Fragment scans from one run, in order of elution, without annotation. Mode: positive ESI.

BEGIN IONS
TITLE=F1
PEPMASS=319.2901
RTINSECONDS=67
231.000 361
232.019 84
249.038 94
257.125 122
265.087 82
267.017 107
283.091 999
284.107 142
301.097 980
302.213 125
END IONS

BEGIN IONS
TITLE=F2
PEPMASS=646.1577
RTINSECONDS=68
350.903 106
425.959 105
454.180 106
506.028 127
551.005 395
554.030 999
555.051 281
555.983 176
598.022 552
627.031 117
END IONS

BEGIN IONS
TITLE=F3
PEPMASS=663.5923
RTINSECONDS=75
314.866 66
495.289 125
496.173 126
551.282 999
552.285 353
607.351 807
608.225 250
608.389 91
619.100 87
634.957 102
END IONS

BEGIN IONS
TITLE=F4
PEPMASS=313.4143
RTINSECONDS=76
100.990 175
109.139 999
123.164 356
139.059 204
207.084 290
211.959 201
240.210 211
243.147 190
269.178 264
285.084 226
END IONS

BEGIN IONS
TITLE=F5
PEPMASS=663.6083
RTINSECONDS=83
336.087 106
422.366 81
489.866 78
495.223 313
496.144 152
551.247 999
552.221 590
607.372 739
608.304 186
620.217 129
END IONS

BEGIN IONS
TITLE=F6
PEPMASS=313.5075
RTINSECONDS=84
109.082 607
125.055 999
135.115 370
137.117 404
159.027 749
172.147 647
257.106 390
281.084 363
296.247 349
311.928 616
END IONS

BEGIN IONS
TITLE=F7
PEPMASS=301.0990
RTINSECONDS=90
187.134 39
213.113 38
217.025 93
230.994 128
241.074 108
255.068 80
265.042 89
281.103 97
283.067 999
284.039 100
END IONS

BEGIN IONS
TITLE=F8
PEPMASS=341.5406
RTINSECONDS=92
109.106 624
117.147 462
175.022 481
244.921 526
289.139 388
311.209 383
319.843 522
321.133 526
322.214 999
323.193 756
END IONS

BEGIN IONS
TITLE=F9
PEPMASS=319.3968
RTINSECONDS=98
187.010 87
203.050 73
231.020 312
233.066 90
264.995 70
267.042 201
283.088 926
284.118 200
301.075 999
302.160 153
END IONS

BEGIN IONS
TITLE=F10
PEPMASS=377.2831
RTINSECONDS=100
155.055 339
156.990 434
159.109 881
171.103 372
196.967 275
197.159 432
249.097 416
251.022 999
251.225 325
360.086 289
END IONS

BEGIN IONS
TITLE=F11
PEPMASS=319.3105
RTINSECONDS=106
214.971 134
217.039 90
230.996 479
232.075 118
249.006 205
266.973 166
283.074 789
284.071 136
301.078 999
302.106 186
END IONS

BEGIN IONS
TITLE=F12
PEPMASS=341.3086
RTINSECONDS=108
177.178 183
192.209 200
200.063 250
255.991 177
279.147 241
286.241 193
297.300 606
306.960 190
322.257 999
323.048 439
END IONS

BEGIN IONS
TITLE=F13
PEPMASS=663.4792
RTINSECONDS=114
334.101 73
495.225 178
495.375 80
496.259 181
551.266 999
552.273 287
597.116 92
607.279 761
607.497 102
608.276 242
END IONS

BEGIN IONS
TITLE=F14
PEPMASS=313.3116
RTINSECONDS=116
159.084 399
172.084 415
187.085 417
191.053 415
212.959 516
240.217 657
293.241 999
295.170 492
296.253 558
297.204 478
END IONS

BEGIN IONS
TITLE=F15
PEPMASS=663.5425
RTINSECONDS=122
415.178 78
495.272 196
496.172 245
542.834 94
551.248 877
552.286 406
607.406 999
608.313 464
610.241 79
616.145 76
END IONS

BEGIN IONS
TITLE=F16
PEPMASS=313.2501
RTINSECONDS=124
125.116 491
139.022 445
145.087 522
165.199 495
188.813 503
219.260 999
237.255 850
238.931 394
257.241 790
277.116 511
END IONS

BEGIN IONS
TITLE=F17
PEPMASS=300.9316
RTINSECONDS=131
168.897 89
191.071 68
214.936 71
217.063 418
241.033 92
245.147 75
265.081 155
280.916 138
283.090 999
284.161 229
END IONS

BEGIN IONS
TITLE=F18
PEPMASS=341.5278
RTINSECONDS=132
137.084 462
194.178 463
207.178 277
248.079 451
248.991 552
250.941 365
295.189 530
325.149 999
328.897 653
339.178 414
END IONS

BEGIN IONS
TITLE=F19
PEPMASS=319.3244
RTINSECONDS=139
217.072 88
231.015 438
232.023 72
255.059 60
257.166 68
267.053 208
283.059 650
284.079 171
301.098 999
302.031 70
END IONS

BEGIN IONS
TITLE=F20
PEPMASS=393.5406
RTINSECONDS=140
199.181 213
209.053 197
251.107 366
267.161 735
268.120 999
269.094 733
314.960 177
375.267 435
376.254 472
377.268 414
END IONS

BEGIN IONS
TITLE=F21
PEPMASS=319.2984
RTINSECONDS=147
217.069 143
230.995 118
232.060 117
257.090 89
266.971 107
275.025 77
283.119 933
284.123 103
301.053 999
302.160 160
END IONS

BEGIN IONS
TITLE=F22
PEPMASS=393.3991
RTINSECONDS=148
173.065 389
211.078 422
227.147 303
265.053 411
268.053 999
269.219 707
372.233 299
375.344 589
376.234 617
377.325 628
END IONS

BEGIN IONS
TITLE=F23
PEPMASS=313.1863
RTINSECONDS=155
197.994 543
201.119 619
224.053 490
225.116 459
237.094 461
238.842 595
239.065 999
267.866 474
292.752 665
294.229 623
END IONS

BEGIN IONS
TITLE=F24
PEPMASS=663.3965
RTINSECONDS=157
494.334 79
495.199 495
496.231 196
497.334 71
507.428 74
551.270 672
552.305 272
607.329 999
608.253 312
646.866 63
END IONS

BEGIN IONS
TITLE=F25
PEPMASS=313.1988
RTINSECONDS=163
121.053 529
123.128 838
172.021 623
207.084 541
215.240 502
220.116 482
242.178 604
293.179 962
294.209 968
297.037 999
END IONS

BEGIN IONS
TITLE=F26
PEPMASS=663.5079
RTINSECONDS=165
495.207 117
549.218 59
551.266 479
552.243 247
607.307 999
608.204 95
608.395 84
631.367 47
644.159 76
645.300 62
END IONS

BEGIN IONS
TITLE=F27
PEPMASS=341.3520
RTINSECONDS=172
111.024 519
149.121 704
233.084 854
265.229 965
277.084 461
282.116 428
304.866 754
321.397 999
321.970 583
324.984 706
END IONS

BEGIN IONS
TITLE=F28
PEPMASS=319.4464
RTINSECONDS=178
226.960 73
231.013 135
254.996 108
257.139 115
265.018 83
267.072 184
283.137 730
284.129 69
301.069 999
302.059 249
END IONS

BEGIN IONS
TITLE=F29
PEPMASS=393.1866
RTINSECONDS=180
227.210 257
249.104 228
251.137 356
268.016 999
315.772 250
321.137 608
335.185 222
376.273 779
377.285 246
379.171 427
END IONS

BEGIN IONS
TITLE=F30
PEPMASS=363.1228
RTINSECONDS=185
120.146 381
146.991 884
216.084 463
242.991 678
267.115 481
298.818 999
303.103 812
304.841 624
346.334 757
360.678 666
END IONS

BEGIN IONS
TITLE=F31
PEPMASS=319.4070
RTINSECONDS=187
221.043 114
230.989 356
231.991 114
257.255 245
265.084 256
266.934 221
283.086 976
284.037 409
301.064 999
302.048 263
END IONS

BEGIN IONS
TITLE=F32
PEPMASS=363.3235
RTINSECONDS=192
157.084 210
230.870 171
299.358 426
301.209 107
305.241 294
318.146 220
319.835 218
335.115 214
340.959 213
346.211 999
END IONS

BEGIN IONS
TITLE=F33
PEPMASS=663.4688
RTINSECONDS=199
495.178 357
496.226 105
551.206 558
552.210 297
575.806 117
607.361 999
608.276 223
618.882 106
645.353 123
645.787 102
END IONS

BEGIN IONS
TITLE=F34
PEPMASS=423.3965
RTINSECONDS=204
290.990 623
313.084 590
321.835 942
334.117 831
377.073 918
389.030 728
389.678 897
403.664 638
405.167 601
406.216 999
END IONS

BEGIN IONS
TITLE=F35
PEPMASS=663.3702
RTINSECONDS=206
439.147 103
495.179 152
496.221 383
551.275 709
552.334 361
570.522 114
598.648 78
607.302 999
608.376 345
637.772 101
END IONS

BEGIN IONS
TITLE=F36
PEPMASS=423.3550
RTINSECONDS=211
273.022 634
288.946 564
309.978 698
327.805 620
334.041 710
337.866 438
379.943 512
401.836 535
405.104 932
407.276 999
END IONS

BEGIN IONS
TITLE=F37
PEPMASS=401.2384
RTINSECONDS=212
133.043 999
163.118 267
176.941 459
189.022 301
303.209 338
310.018 332
313.081 379
339.147 307
357.216 595
383.099 746
END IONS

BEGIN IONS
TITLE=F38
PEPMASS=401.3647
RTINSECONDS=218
133.074 955
145.079 487
177.086 348
195.091 399
207.012 426
251.024 841
295.066 422
312.838 326
357.122 999
381.273 314
END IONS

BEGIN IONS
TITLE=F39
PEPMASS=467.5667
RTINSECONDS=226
334.096 439
359.834 267
371.974 520
405.168 416
405.928 295
423.250 999
448.147 430
449.082 288
450.044 346
453.959 626
END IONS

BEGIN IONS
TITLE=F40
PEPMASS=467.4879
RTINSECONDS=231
332.039 351
336.085 220
361.207 398
362.897 207
379.113 257
410.741 260
421.893 360
423.217 999
449.174 312
450.997 379
END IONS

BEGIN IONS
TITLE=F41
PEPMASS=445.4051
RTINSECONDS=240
133.034 683
177.050 999
189.080 400
215.094 355
239.047 341
251.073 651
295.124 276
357.120 457
401.217 691
427.200 405
END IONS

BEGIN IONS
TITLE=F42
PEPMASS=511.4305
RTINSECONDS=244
329.241 138
377.897 210
423.209 206
448.241 472
467.161 999
467.389 160
468.025 142
470.959 161
492.213 198
493.029 185
END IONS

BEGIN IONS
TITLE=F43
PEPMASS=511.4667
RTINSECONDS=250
215.161 179
217.178 142
361.100 215
379.210 212
423.959 165
452.116 142
454.803 235
467.202 999
468.996 134
493.177 148
END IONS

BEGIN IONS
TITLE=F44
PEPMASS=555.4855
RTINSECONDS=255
216.116 114
261.232 151
335.178 119
372.897 130
449.217 159
469.147 169
491.190 130
493.209 115
511.194 999
536.625 170
END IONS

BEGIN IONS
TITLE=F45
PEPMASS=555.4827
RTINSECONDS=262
303.022 457
491.155 534
493.043 583
493.303 435
494.971 763
506.678 986
511.242 999
518.016 968
519.122 799
538.170 496
END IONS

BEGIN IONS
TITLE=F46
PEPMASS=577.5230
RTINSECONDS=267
177.007 436
189.050 364
215.086 855
239.055 306
283.142 459
339.097 471
383.139 350
427.150 272
489.230 846
533.195 999
END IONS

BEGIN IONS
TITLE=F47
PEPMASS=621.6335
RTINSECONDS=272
177.021 617
189.016 427
215.115 890
239.100 496
283.112 575
327.154 428
427.327 586
533.187 659
577.199 999
603.125 476
END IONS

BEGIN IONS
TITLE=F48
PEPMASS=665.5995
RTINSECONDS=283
233.053 360
239.107 391
283.110 377
295.099 519
327.189 536
471.214 371
552.238 462
608.308 880
621.291 999
622.315 363
END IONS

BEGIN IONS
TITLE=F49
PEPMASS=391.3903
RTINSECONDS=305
187.084 414
241.022 345
242.866 405
268.055 470
313.335 786
331.134 999
333.334 357
365.148 347
373.397 360
374.101 472
END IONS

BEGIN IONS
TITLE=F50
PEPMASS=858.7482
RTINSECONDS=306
558.866 78
614.133 73
795.178 98
812.619 88
838.863 123
839.741 92
841.361 999
841.525 130
842.150 148
842.362 174
END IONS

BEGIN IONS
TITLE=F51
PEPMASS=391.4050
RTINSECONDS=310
205.178 271
215.168 381
241.085 294
249.044 338
268.083 701
268.335 256
361.367 316
371.459 279
374.112 999
375.309 279
END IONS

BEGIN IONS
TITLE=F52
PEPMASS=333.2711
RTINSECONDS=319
242.990 561
273.066 161
275.045 590
279.022 137
289.087 209
297.035 482
299.042 165
313.243 343
314.251 175
315.066 999
END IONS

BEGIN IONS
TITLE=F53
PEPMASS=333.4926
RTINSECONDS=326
227.064 87
264.988 113
271.084 145
275.105 580
279.034 141
289.043 132
297.137 333
315.056 999
316.030 231
317.099 167
END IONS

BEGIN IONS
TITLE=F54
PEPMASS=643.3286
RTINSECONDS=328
390.019 765
391.084 175
411.192 999
412.219 206
537.523 183
606.144 197
624.074 967
625.210 962
626.155 411
627.014 241
END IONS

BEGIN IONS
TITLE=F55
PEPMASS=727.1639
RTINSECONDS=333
291.951 40
345.956 25
373.058 162
374.076 50
375.095 999
376.056 172
390.056 51
391.017 45
708.097 69
709.072 49
END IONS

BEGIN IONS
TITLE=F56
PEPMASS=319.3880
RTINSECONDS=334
187.100 42
217.075 80
231.009 142
257.133 48
265.108 95
267.069 55
283.067 546
284.114 117
301.112 999
302.068 182
END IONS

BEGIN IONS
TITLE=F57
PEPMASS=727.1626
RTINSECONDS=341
373.052 164
375.090 70
389.994 134
391.028 82
665.089 74
707.142 77
708.117 401
709.300 999
710.283 339
711.253 67
END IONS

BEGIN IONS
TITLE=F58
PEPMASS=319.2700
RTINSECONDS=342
231.004 127
249.017 62
259.059 47
265.082 38
267.071 41
283.077 310
284.090 73
299.080 65
301.087 999
302.141 179
END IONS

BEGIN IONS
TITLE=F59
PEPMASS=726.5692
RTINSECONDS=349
390.062 196
391.092 223
602.091 205
620.221 151
646.113 230
664.120 999
665.095 359
682.166 187
708.130 867
709.183 523
END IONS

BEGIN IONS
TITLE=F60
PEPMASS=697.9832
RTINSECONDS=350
359.079 999
360.084 598
361.125 306
634.079 341
636.127 410
660.107 327
661.157 301
678.087 753
679.108 899
680.102 602
END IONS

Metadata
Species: Fungi
Acquired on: amaZon X
Preparation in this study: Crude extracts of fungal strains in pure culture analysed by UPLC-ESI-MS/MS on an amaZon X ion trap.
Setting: root endosphere isolate
Method: UPLC-ESI-MS/MS, amaZon X
Material: crude extract of pure fungal culture
Study: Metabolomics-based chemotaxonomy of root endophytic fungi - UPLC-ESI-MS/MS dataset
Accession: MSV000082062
